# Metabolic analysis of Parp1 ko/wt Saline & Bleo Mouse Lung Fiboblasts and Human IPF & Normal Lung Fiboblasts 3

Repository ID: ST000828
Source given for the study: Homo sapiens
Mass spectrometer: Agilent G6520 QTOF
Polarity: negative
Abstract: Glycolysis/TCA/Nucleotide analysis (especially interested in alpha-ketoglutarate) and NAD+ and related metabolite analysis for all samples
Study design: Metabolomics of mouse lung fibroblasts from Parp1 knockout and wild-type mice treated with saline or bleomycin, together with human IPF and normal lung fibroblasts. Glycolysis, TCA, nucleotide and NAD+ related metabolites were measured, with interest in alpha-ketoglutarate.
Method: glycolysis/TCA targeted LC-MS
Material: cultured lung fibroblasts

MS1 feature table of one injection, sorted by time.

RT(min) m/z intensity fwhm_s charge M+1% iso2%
2.42 136.891 5.8e2 9 - - -
2.42 1005.009 5.3e2 45 - - -
2.44 659.537 8.5e2 10 - - -
2.44 403.318 8.0e2 10 - - -
2.44 840.005 7.6e2 19 - - -
2.44 423.146 7.3e2 12 - - -
2.44 112.985 5.0e2 7 - - -
2.44 661.534 4.9e2 4 - - -
2.44 94.925 4.6e2 23 - - -
2.46 372.303 1.0e3 29 - - -
2.46 719.145 8.8e2 6 - - -
2.46 392.827 8.6e2 8 - - -
2.46 426.785 8.3e2 7 - - -
2.46 422.792 7.3e2 7 - - -
2.46 113.021 6.7e2 20 - - -
2.46 417.074 5.4e2 7 - - -
2.46 428.782 4.5e2 7 - - -
2.47 176.989 1.1e3 34 - - -
2.47 603.960 1.0e3 20 - - -
2.47 116.928 9.9e2 8 - - -
2.47 258.919 8.4e2 22 - - -
2.47 1046.008 8.4e2 29 - - -
2.47 793.166 7.6e2 10 1 70 70
2.47 469.943 7.2e2 17 - - -
2.47 1006.978 6.6e2 26 - - -
2.47 984.993 5.7e2 15 - - -
2.47 866.002 5.3e2 23 - - -
2.47 721.148 5.2e2 7 - - -
2.47 796.159 5.0e2 6 1 62 -
2.49 645.131 6.9e2 7 - - -
2.49 882.999 5.7e2 11 - - -
2.49 1010.018 5.4e2 40 - - -
2.49 198.955 4.8e2 10 - - -
2.49 924.052 4.6e2 9 - - -
2.51 151.054 9.9e2 13 - - -
2.51 263.056 9.0e2 13 - - -
2.51 330.921 6.2e2 6 - - -
2.51 338.246 5.9e2 7 - - -
2.52 768.528 1.0e3 7 1 48 42
2.52 413.106 9.5e2 15 - - -
2.52 481.963 9.2e2 21 - - -
2.52 152.931 8.6e2 17 - - -
2.52 305.247 7.8e2 27 - - -
2.52 303.233 7.7e2 6 - - -
2.52 994.031 6.1e2 68 - - -
2.52 412.111 5.9e2 12 - - -
2.52 756.986 5.5e2 11 - - -
2.52 960.977 5.5e2 16 - - -
2.52 274.052 5.3e2 12 - - -
2.54 757.979 1.1e3 19 - - -
2.54 999.020 9.3e2 27 - - -
2.54 1034.990 6.6e2 42 - - -
2.54 503.964 4.7e2 19 - - -
2.56 386.818 6.1e2 12 - - -
2.56 417.081 6.0e2 5 - - -
2.56 279.231 5.8e2 12 - - -
2.56 352.849 5.6e2 11 - - -
2.56 867.001 5.6e2 36 - - -
2.57 234.002 8.8e2 6 - - -
2.57 709.940 7.4e2 23 - - -
2.57 240.061 6.8e2 8 - - -
2.57 167.143 6.1e2 6 - - -
2.57 190.015 6.1e2 10 - - -
2.57 249.156 6.0e2 9 - - -
2.57 138.019 5.1e2 35 - - -
2.59 287.054 7.5e2 28 - - -
2.59 130.087 7.0e2 64 - - -
2.59 201.039 4.5e2 17 - - -
2.64 283.085 5.4e2 8 - - -
2.66 199.169 7.1e2 106 - - -
2.66 894.934 5.3e2 6 - - -
2.67 330.917 1.1e3 31 - - -
2.67 129.091 7.3e2 62 - - -
2.69 242.177 7.1e2 6 - - -
2.71 281.250 1.1e3 10 - - -
2.71 299.005 8.2e2 11 - - -
2.72 263.055 9.7e2 7 - - -
2.76 289.050 7.4e2 17 - - -
2.76 305.019 6.9e2 18 - - -
2.76 426.355 6.2e2 15 - - -
2.76 225.077 5.5e2 6 - - -
2.76 469.943 5.1e2 43 - - -
2.76 313.077 5.0e2 5 - - -
2.77 1176.233 7.4e2 34 - - -
2.77 312.911 6.2e2 12 - - -
2.77 142.020 5.7e2 9 - - -
2.77 195.029 4.6e2 10 - - -
2.81 376.131 7.2e2 25 - - -
2.81 312.906 6.5e2 10 - - -
2.81 481.963 5.3e2 17 - - -
2.81 274.049 5.0e2 8 - - -
2.81 262.063 4.8e2 8 - - -
2.82 263.059 9.9e2 11 - - -
2.84 1008.000 9.2e2 31 - - -
2.84 151.053 6.8e2 8 - - -
2.84 232.922 6.3e2 4 - - -
2.84 242.173 5.8e2 8 - - -
2.86 208.071 1.2e3 26 - - -
2.86 412.108 9.7e2 27 - - -
2.89 262.059 5.8e2 4 - - -
2.89 1080.009 5.1e2 22 - - -
2.89 173.955 4.9e2 7 - - -
2.90 257.924 4.9e2 25 - - -
2.90 151.049 4.8e2 5 - - -
2.94 210.932 1.0e3 51 - - -
2.94 187.097 5.9e2 30 - - -
2.94 311.168 5.5e2 16 - - -
2.94 365.031 5.2e2 23 - - -
2.94 984.998 4.7e2 8 - - -
2.95 332.915 5.7e2 25 - - -
2.95 189.008 4.7e2 6 - - -
2.97 305.073 6.3e2 10 - - -
2.99 249.975 7.6e2 37 - - -
2.99 194.905 7.3e2 15 - - -
3.00 263.053 1.0e3 26 - - -
3.00 279.232 7.4e2 26 - - -
3.02 232.925 7.2e2 15 - - -
3.02 388.819 6.2e2 37 - - -
3.02 481.961 5.6e2 38 - - -
3.04 287.057 8.3e2 9 - - -
3.04 305.016 7.6e2 8 - - -
3.04 1006.974 5.0e2 21 - - -
3.05 274.050 6.8e2 17 - - -
3.05 183.003 5.9e2 15 - - -
3.05 136.935 4.9e2 24 - - -
3.07 171.101 6.7e2 40 - - -
3.07 1036.068 4.6e2 13 - - -
3.09 176.042 1.0e3 17 - - -
3.09 174.990 7.9e2 48 - - -
3.09 603.958 6.8e2 58 - - -
3.10 253.216 1.0e3 57 - - -
3.10 312.907 8.1e2 18 - - -
3.10 271.081 6.2e2 11 - - -
3.12 299.002 8.3e2 32 - - -
3.14 828.987 7.0e2 39 - - -
3.14 280.978 6.2e2 8 - - -
3.14 116.071 6.0e2 16 - - -
3.14 380.984 6.0e2 32 - - -
3.14 232.922 6.0e2 17 - - -
3.14 387.009 4.7e2 7 - - -
3.15 449.096 6.1e2 44 - - -
3.17 983.280 4.9e2 14 - - -
3.19 316.061 4.6e2 18 - - -
3.20 475.303 7.2e2 8 - - -
3.20 1005.005 4.6e2 23 - - -
3.24 417.072 7.8e2 52 - - -
3.24 242.177 5.5e2 16 - - -
3.24 413.229 5.4e2 21 - - -
3.24 185.151 4.9e2 16 - - -
3.25 113.021 8.7e2 36 - - -
3.25 274.053 7.1e2 13 - - -
3.25 709.940 6.1e2 12 - - -
3.25 424.227 6.0e2 15 - - -
3.25 593.974 5.5e2 37 - - -
3.27 298.998 7.6e2 11 - - -
3.27 757.977 6.0e2 25 - - -
3.27 340.991 5.5e2 38 - - -
3.27 194.907 4.6e2 25 - - -
3.30 181.000 6.2e2 24 - - -
3.32 263.050 1.0e3 6 - - -
3.32 305.020 9.4e2 18 - - -
3.32 286.103 5.4e2 12 - - -
3.34 174.985 6.3e2 9 - - -
3.34 187.093 5.6e2 17 - - -
3.34 303.231 4.7e2 13 - - -
3.35 311.170 6.1e2 12 - - -
3.35 1010.025 4.9e2 19 - - -
3.40 349.014 6.2e2 17 - - -
3.40 225.082 5.1e2 16 - - -
3.44 92.928 7.1e2 21 - - -
3.47 293.178 1.1e3 17 - - -
3.47 211.068 7.3e2 12 - - -
3.47 215.034 7.3e2 16 - - -
3.47 271.085 6.5e2 16 - - -
3.47 234.004 5.4e2 7 - - -
3.47 352.856 5.1e2 25 - - -
3.47 183.006 5.1e2 31 - - -
3.48 1046.005 8.4e2 53 - - -
3.48 299.002 8.2e2 9 - - -
3.48 274.051 6.2e2 14 - - -
3.48 211.063 5.9e2 15 - - -
3.48 332.916 5.7e2 25 - - -
3.48 858.978 5.2e2 53 - - -
3.52 251.144 4.7e2 7 - - -
3.53 242.175 4.6e2 7 - - -
3.55 223.020 7.1e2 10 - - -
3.55 149.044 6.8e2 10 - - -
3.55 150.931 6.6e2 7 - - -
3.55 388.824 5.6e2 9 - - -
3.55 262.064 5.0e2 18 - - -
3.57 388.818 5.9e2 18 - - -
3.57 994.030 5.7e2 37 - - -
3.57 210.929 5.5e2 10 - - -
3.57 187.097 5.4e2 15 - - -
3.57 130.085 5.2e2 10 - - -
3.57 339.193 5.1e2 13 - - -
3.58 978.968 8.1e2 17 - - -
3.58 984.998 6.1e2 7 - - -
3.58 417.077 5.9e2 9 - - -
3.58 152.930 5.1e2 17 - - -
3.60 215.032 5.7e2 17 - - -
3.63 177.039 7.6e2 54 - - -
3.63 469.941 6.2e2 47 - - -
3.65 325.185 1.0e3 7 - - -
3.65 249.973 9.3e2 16 - - -
3.65 1062.018 9.0e2 228 - - -
3.65 367.357 8.3e2 11 - - -
3.65 347.009 8.0e2 29 - - -
3.65 1176.233 7.6e2 131 - - -
3.65 968.994 7.6e2 31 - - -
3.65 210.931 6.9e2 26 - - -
3.65 269.247 6.7e2 12 - - -
3.65 142.019 5.9e2 35 - - -
3.65 1006.974 5.2e2 14 - - -
3.65 181.000 5.0e2 18 - - -
3.67 305.020 9.7e2 15 - - -
3.67 325.182 8.9e2 18 - - -
3.67 245.184 8.7e2 27 - - -
3.67 345.007 4.8e2 7 - - -
3.68 417.072 9.3e2 17 - - -
3.68 593.974 6.1e2 14 - - -
3.70 210.069 9.6e2 23 - - -
3.72 129.091 6.7e2 9 - - -
3.72 271.084 5.7e2 21 - - -
3.73 121.032 1.2e3 18 - - -
3.75 130.088 7.4e2 15 - - -
3.75 195.031 5.0e2 14 - - -
3.75 173.956 4.8e2 7 - - -
3.77 293.176 6.4e2 19 - - -
3.78 994.033 5.8e2 13 - - -
3.78 215.030 5.6e2 11 - - -
3.80 312.044 8.0e2 21 - - -
3.80 113.023 7.1e2 13 - - -
3.80 286.102 5.3e2 29 - - -
3.80 984.991 5.0e2 6 - - -
3.80 380.984 4.8e2 7 - - -
3.82 143.107 9.3e2 5 - - -
3.82 149.045 6.3e2 42 - - -
3.83 116.972 1.1e3 33 - - -
3.83 225.078 5.1e2 21 - - -
3.85 422.992 4.5e2 15 - - -
3.87 271.088 6.2e2 15 - - -
3.88 1007.997 9.5e2 28 - - -
3.88 262.061 4.9e2 9 - - -
3.88 1006.979 4.8e2 13 - - -
3.88 1036.057 4.5e2 15 - - -
3.90 299.001 9.6e2 14 - - -
3.90 757.980 7.5e2 21 - - -
3.90 388.824 6.6e2 8 - - -
3.90 210.067 5.9e2 12 - - -
3.90 984.993 5.0e2 11 - - -
3.92 1031.021 8.9e2 6 - - -
3.92 223.018 7.4e2 14 - - -
3.92 305.244 5.2e2 9 - - -
3.93 253.216 1.1e3 96 - - -
3.95 150.934 8.6e2 36 - - -
3.95 269.244 7.2e2 15 - - -
3.97 235.180 9.2e2 37 - - -
3.98 426.125 9.5e2 48 - - -
3.98 191.055 7.4e2 61 - - -
3.98 152.933 5.3e2 13 - - -
3.98 388.813 4.6e2 11 - - -
4.00 176.988 9.6e2 62 - - -
4.00 211.067 8.1e2 15 - - -
4.02 223.022 5.9e2 5 - - -
4.03 199.166 8.8e2 7 - - -
4.03 1008.005 8.4e2 18 - - -
4.03 884.007 6.3e2 97 - - -
4.03 305.247 5.2e2 42 - - -
4.05 280.976 5.3e2 21 - - -
4.05 314.041 4.6e2 29 - - -
4.06 297.276 8.5e2 17 - - -
4.06 357.932 8.2e2 8 - - -
4.06 340.991 6.5e2 13 - - -
4.08 113.022 1.0e3 22 - - -
4.08 391.016 8.9e2 66 - - -
4.08 138.020 6.2e2 26 - - -
4.10 319.242 1.1e3 15 - - -
4.10 312.043 6.7e2 37 - - -
4.10 495.332 4.8e2 18 - - -
4.11 171.101 6.6e2 22 - - -
4.11 135.045 6.0e2 22 - - -
4.11 509.350 6.0e2 15 - - -
4.11 909.051 5.7e2 9 - - -
4.11 347.011 5.7e2 12 - - -
4.11 387.018 5.7e2 40 - - -
4.13 443.137 9.7e2 70 - - -
4.13 603.957 6.8e2 22 - - -
4.13 232.924 4.7e2 18 - - -
4.15 249.149 9.8e2 7 - - -
4.15 177.039 6.8e2 33 - - -
4.15 593.975 6.6e2 32 - - -
4.15 293.179 4.8e2 11 - - -
4.16 365.266 1.1e3 20 - - -
4.16 151.050 4.5e2 18 - - -
4.18 174.990 1.1e3 41 - - -
4.18 341.225 6.2e2 7 - - -
4.20 235.181 9.5e2 18 - - -
4.20 225.080 5.1e2 18 - - -
4.20 321.235 4.7e2 14 - - -
4.21 138.017 6.4e2 16 - - -
4.21 347.007 5.8e2 13 - - -
4.21 129.092 5.7e2 15 - - -
4.23 258.918 1.1e3 13 - - -
4.23 210.071 8.7e2 33 - - -
4.23 941.009 8.0e2 7 - - -
4.23 381.248 5.1e2 9 - - -
4.25 223.018 8.3e2 9 - - -
4.25 352.855 5.7e2 10 - - -
4.25 282.251 5.7e2 25 - - -
4.26 897.018 9.0e2 87 - - -
4.26 210.932 7.3e2 19 - - -
4.26 271.085 5.8e2 30 - - -
4.28 305.020 9.4e2 26 - - -
4.28 380.980 5.9e2 13 - - -
4.28 1006.973 4.9e2 18 - - -
4.30 1046.005 7.7e2 77 - - -
4.30 171.101 5.2e2 9 - - -
4.30 349.016 4.7e2 26 - - -
4.31 211.065 6.5e2 27 - - -
4.31 116.072 5.4e2 22 - - -
4.31 179.054 5.1e2 17 - - -
4.33 1007.990 9.7e2 12 - - -
4.33 365.260 6.1e2 9 - - -
4.33 994.029 5.3e2 11 - - -
4.35 130.087 9.3e2 85 - - -
4.35 245.183 6.7e2 25 - - -
4.35 312.048 4.8e2 8 - - -
4.35 481.963 4.7e2 52 - - -
4.36 352.222 4.5e2 14 - - -
4.38 449.097 5.3e2 17 - - -
4.41 279.228 4.7e2 12 - - -
4.43 603.962 6.3e2 10 - - -
4.45 1031.014 9.5e2 152 - - -
4.45 136.890 6.7e2 77 - - -
4.45 293.178 5.9e2 7 - - -
4.45 897.024 5.8e2 9 - - -
4.46 1008.000 9.7e2 99 - - -
4.46 969.002 9.7e2 68 - - -
4.46 715.971 8.8e2 60 - - -
4.48 223.019 7.3e2 33 - - -
4.48 709.942 4.9e2 12 - - -
4.48 858.976 4.5e2 58 - - -
4.50 176.987 9.2e2 16 - - -
4.50 347.011 6.4e2 18 - - -
4.50 198.067 6.2e2 12 - - -
4.50 249.972 5.1e2 14 - - -
4.50 387.013 5.1e2 7 - - -
4.51 177.042 6.5e2 18 - - -
4.51 242.215 4.8e2 9 - - -
4.53 210.929 8.5e2 18 - - -
4.53 883.999 6.6e2 5 - - -
4.53 312.905 5.5e2 6 - - -
4.55 171.100 5.1e2 12 - - -
4.56 351.223 1.0e3 12 - - -
4.56 298.247 5.2e2 7 - - -
4.56 725.527 5.1e2 24 - - -
4.58 693.972 1.1e3 45 - - -
4.58 303.232 6.1e2 22 - - -
4.58 150.934 5.4e2 60 - - -
4.58 230.987 4.9e2 10 - - -
4.58 985.002 4.8e2 31 - - -
4.60 429.123 8.5e2 16 - - -
4.60 357.929 6.5e2 42 - - -
4.60 1080.011 5.2e2 63 - - -
4.60 305.242 4.8e2 9 - - -
4.61 116.072 7.8e2 14 - - -
4.61 274.052 7.6e2 71 - - -
4.61 279.234 5.2e2 10 - - -
4.61 187.096 4.8e2 51 - - -
4.63 330.922 8.4e2 12 - - -
4.63 391.019 6.3e2 11 - - -
4.63 305.020 5.6e2 5 - - -
4.64 603.959 5.9e2 25 - - -
4.64 481.961 5.8e2 22 - - -
4.64 379.247 4.7e2 13 - - -
4.66 978.984 6.8e2 7 - - -
4.66 181.000 5.4e2 11 - - -
4.66 256.996 5.3e2 8 - - -
4.68 228.204 7.2e2 18 - - -
4.68 274.055 6.6e2 11 - - -
4.69 828.988 6.5e2 76 - - -
4.71 1005.009 5.7e2 87 - - -
4.71 197.807 4.7e2 12 - - -
4.73 271.084 8.2e2 21 - - -
4.74 176.987 9.2e2 19 - - -
4.74 239.128 5.4e2 14 - - -
4.76 884.011 6.0e2 17 - - -
4.76 89.022 5.9e2 13 - - -
4.76 347.006 5.5e2 6 - - -
4.76 239.123 5.4e2 11 - - -
4.76 709.938 4.6e2 9 - - -
4.79 305.246 7.3e2 16 - - -
4.79 130.991 4.9e2 27 - - -
4.81 305.015 8.3e2 21 - - -
4.81 211.067 5.9e2 25 - - -
4.81 250.036 5.6e2 23 - - -
4.81 867.000 5.0e2 31 - - -
4.81 1010.023 4.5e2 17 - - -
4.83 129.091 7.4e2 46 - - -
